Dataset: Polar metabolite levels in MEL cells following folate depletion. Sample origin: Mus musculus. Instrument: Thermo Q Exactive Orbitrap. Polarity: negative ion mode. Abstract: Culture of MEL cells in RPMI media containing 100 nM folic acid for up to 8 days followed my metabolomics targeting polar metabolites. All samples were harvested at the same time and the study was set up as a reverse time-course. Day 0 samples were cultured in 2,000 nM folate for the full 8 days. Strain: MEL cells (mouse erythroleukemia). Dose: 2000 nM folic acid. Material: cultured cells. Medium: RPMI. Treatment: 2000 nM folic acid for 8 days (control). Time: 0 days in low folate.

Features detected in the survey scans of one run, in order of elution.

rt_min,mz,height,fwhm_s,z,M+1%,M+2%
7.31,154.943,7.1e4,44,-,-,-
7.31,366.052,6.2e4,11,-,-,-
7.31,356.094,4.9e4,9,-,-,-
7.31,340.205,4.2e4,11,-,-,-
7.31,249.150,3.6e4,11,-,-,-
7.31,277.145,3.3e4,9,-,-,-
7.31,254.221,3.0e4,21,-,-,-
7.35,281.016,1.3e5,27,-,-,-
7.35,164.058,1.1e5,18,-,-,-
7.35,155.047,7.3e4,14,-,-,-
7.35,365.085,6.4e4,11,-,-,-
7.35,98.967,5.4e4,9,-,-,-
7.35,151.027,5.3e4,9,-,-,-
7.35,190.008,4.7e4,9,-,-,-
7.35,207.013,4.7e4,11,-,-,-
7.35,140.979,4.4e4,11,-,-,-
7.35,235.122,4.3e4,9,-,-,-
7.35,353.038,3.8e4,11,-,-,-
7.35,138.988,2.5e4,9,-,-,-
7.39,129.024,1.2e5,16,-,-,-
7.39,127.898,9.6e4,59,-,-,-
7.39,238.095,9.4e4,16,-,-,-
7.39,410.565,9.3e4,11,-,-,-
7.39,326.189,9.2e4,90,-,-,-
7.39,240.111,8.9e4,18,-,-,-
7.39,93.045,8.6e4,11,-,-,-
7.39,290.100,8.0e4,11,-,-,-
7.39,211.098,5.5e4,48,-,-,-
7.39,112.041,5.0e4,30,-,-,-
7.39,199.062,4.4e4,14,-,-,-
7.39,380.049,4.3e4,11,-,-,-
7.39,129.069,4.3e4,48,-,-,-
7.39,173.958,4.0e4,18,-,-,-
7.39,325.069,3.3e4,11,-,-,-
7.39,199.098,2.8e4,11,-,-,-
7.42,123.902,5.2e5,82,-,-,-
7.42,390.038,2.6e5,25,-,-,-
7.42,144.976,2.5e5,83,-,-,-
7.42,339.201,2.1e5,64,-,-,-
7.42,114.052,2.0e5,9,-,-,-
7.42,213.002,1.7e5,74,-,-,-
7.42,372.972,1.7e5,78,-,-,-
7.42,126.905,1.4e5,9,-,-,-
7.42,191.011,1.4e5,16,-,-,-
7.42,392.049,1.1e5,53,-,-,-
7.42,385.053,1.1e5,81,-,-,-
7.42,389.054,8.1e4,14,-,-,-
7.42,138.942,6.5e4,71,-,-,-
7.42,119.067,6.0e4,11,-,-,-
7.42,369.009,6.0e4,30,-,-,-
7.42,318.933,6.0e4,9,-,-,-
7.42,168.082,5.9e4,74,-,-,-
7.42,175.062,4.4e4,18,-,-,-
7.42,159.067,4.1e4,14,-,-,-
7.42,372.027,4.1e4,16,-,-,-
7.42,274.021,3.9e4,16,-,-,-
7.42,160.026,3.6e4,18,-,-,-
7.42,163.909,3.4e4,11,-,-,-
7.42,237.078,3.1e4,16,-,-,-
7.42,485.205,3.0e4,9,-,-,-
7.42,505.990,2.5e4,7,-,-,-
7.46,116.960,3.1e5,78,-,-,-
7.46,194.992,3.0e5,74,-,-,-
7.46,373.023,2.2e5,18,1,15,-
7.46,293.998,1.8e5,18,-,-,-
7.46,390.050,1.8e5,34,-,-,-
7.46,217.017,1.4e5,27,-,-,-
7.46,115.053,1.1e5,16,-,-,-
7.46,366.041,8.8e4,71,-,-,-
7.46,208.047,8.7e4,83,-,-,-
7.46,423.060,8.1e4,27,-,-,-
7.46,107.934,7.8e4,71,-,-,-
7.46,261.007,6.3e4,23,-,-,-
7.46,227.093,5.1e4,25,-,-,-
7.46,192.046,4.5e4,9,-,-,-
7.46,277.182,3.9e4,27,-,-,-
7.46,166.044,3.8e4,44,-,-,-
7.46,115.063,3.7e4,11,-,-,-
7.46,215.093,3.0e4,9,-,-,-
7.46,99.045,2.4e4,9,-,-,-
7.50,784.157,3.0e5,21,1,37,-
7.50,391.573,2.6e5,18,2,34,-
7.50,96.978,2.4e5,25,-,-,-
7.50,114.061,2.2e5,11,-,-,-
7.50,125.900,1.6e5,9,-,-,-
7.50,256.992,1.1e5,74,-,-,-
7.50,230.079,1.1e5,16,-,-,-
7.50,142.051,1.0e5,32,-,-,-
7.50,167.058,6.5e4,67,-,-,-
7.50,188.025,6.3e4,11,-,-,-
7.50,157.051,6.2e4,60,-,-,-
7.50,371.976,5.9e4,39,-,-,-
7.50,185.083,5.5e4,23,-,-,-
7.50,147.067,5.0e4,41,-,-,-
7.50,455.099,3.2e4,11,-,-,-
7.50,174.955,2.7e4,11,-,-,-
7.54,174.017,8.7e4,67,-,-,-
7.54,72.970,7.6e4,76,-,-,-
7.54,130.051,6.0e4,60,-,-,-
7.54,376.120,5.7e4,11,-,-,-
